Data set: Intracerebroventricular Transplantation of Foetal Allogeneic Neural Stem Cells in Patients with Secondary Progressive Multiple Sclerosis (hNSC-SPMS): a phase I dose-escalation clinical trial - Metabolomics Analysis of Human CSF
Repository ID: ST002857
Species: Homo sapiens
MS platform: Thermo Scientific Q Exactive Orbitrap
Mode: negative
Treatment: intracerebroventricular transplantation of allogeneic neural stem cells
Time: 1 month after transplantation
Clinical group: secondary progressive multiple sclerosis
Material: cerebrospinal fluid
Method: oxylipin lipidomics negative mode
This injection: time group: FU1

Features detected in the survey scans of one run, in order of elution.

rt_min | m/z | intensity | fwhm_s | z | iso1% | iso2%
6.66 | 171.0431 | 2.7e4 | 21 | - | - | -
6.66 | 189.0852 | 2.5e4 | 13 | - | - | -
6.67 | 142.0147 | 2.3e4 | 5 | - | - | -
6.67 | 113.0231 | 2.1e4 | 6 | - | - | -
6.67 | 112.0754 | 2.4e4 | 9 | - | - | -
6.67 | 262.1198 | 2.1e4 | 4 | - | - | -
6.68 | 196.0511 | 2.2e4 | 5 | - | - | -
6.68 | 270.1542 | 2.2e4 | 3 | - | - | -
6.69 | 411.1582 | 2.8e4 | 18 | - | - | -
6.70 | 248.1040 | 2.2e4 | 3 | - | - | -
6.70 | 160.0388 | 2.1e4 | 3 | - | - | -
6.71 | 256.1302 | 2.4e4 | 7 | - | - | -
6.71 | 201.1027 | 2.3e4 | 13 | - | - | -
6.71 | 114.0741 | 2.2e4 | 4 | - | - | -
6.71 | 340.2033 | 2.1e4 | 2 | - | - | -
6.73 | 263.1402 | 2.2e4 | 7 | - | - | -
6.74 | 225.1604 | 2.8e4 | 9 | - | - | -
6.74 | 161.0538 | 2.1e4 | 7 | - | - | -
6.75 | 117.0081 | 2.4e4 | 2 | - | - | -
6.75 | 145.0586 | 2.1e4 | 4 | - | - | -
6.76 | 224.1036 | 2.2e4 | 8 | - | - | -
6.76 | 166.0693 | 2.1e4 | 7 | - | - | -
6.76 | 132.0322 | 2.5e4 | 3 | - | - | -
6.78 | 155.0897 | 2.6e4 | 10 | - | - | -
6.78 | 262.1198 | 2.2e4 | 4 | - | - | -
6.79 | 226.1445 | 2.2e4 | 3 | - | - | -
6.80 | 248.1040 | 2.2e4 | 6 | - | - | -
6.80 | 136.0756 | 2.3e4 | 19 | - | - | -
6.81 | 235.1449 | 2.3e4 | 4 | - | - | -
6.82 | 228.0775 | 2.6e4 | 5 | - | - | -
6.82 | 671.0997 | 2.5e4 | 7 | - | - | -
6.82 | 196.0510 | 2.4e4 | 9 | - | - | -
6.82 | 174.0413 | 2.2e4 | 3 | - | - | -
6.83 | 213.1240 | 2.4e4 | 5 | - | - | -
6.83 | 242.0551 | 2.1e4 | 5 | - | - | -
6.83 | 511.2338 | 2.8e4 | 18 | - | - | -
6.84 | 267.1354 | 2.3e4 | 5 | - | - | -
6.84 | 223.0731 | 2.2e4 | 7 | - | - | -
6.85 | 146.0461 | 2.4e4 | 4 | - | - | -
6.85 | 271.1203 | 2.1e4 | 9 | - | - | -
6.85 | 215.0570 | 2.1e4 | 3 | - | - | -
6.85 | 189.0851 | 2.1e4 | 2 | - | - | -
6.86 | 186.0414 | 2.6e4 | 7 | - | - | -
6.87 | 258.1248 | 2.3e4 | 8 | - | - | -
6.87 | 117.0081 | 2.4e4 | 9 | - | - | -
6.87 | 252.1353 | 2.2e4 | 4 | - | - | -
6.88 | 155.0896 | 2.5e4 | 6 | - | - | -
6.89 | 272.1506 | 2.9e4 | 54 | - | - | -
6.89 | 127.0390 | 2.5e4 | 6 | - | - | -
6.89 | 214.1084 | 2.2e4 | 9 | - | - | -
6.90 | 220.0723 | 2.2e4 | 13 | - | - | -
6.90 | 233.1292 | 2.2e4 | 8 | - | - | -
6.90 | 235.1449 | 2.1e4 | 4 | - | - | -
6.93 | 172.0382 | 2.6e4 | 8 | - | - | -
6.93 | 210.0662 | 2.4e4 | 4 | - | - | -
6.94 | 134.0110 | 2.4e4 | 5 | - | - | -
6.94 | 222.0781 | 2.3e4 | 5 | - | - | -
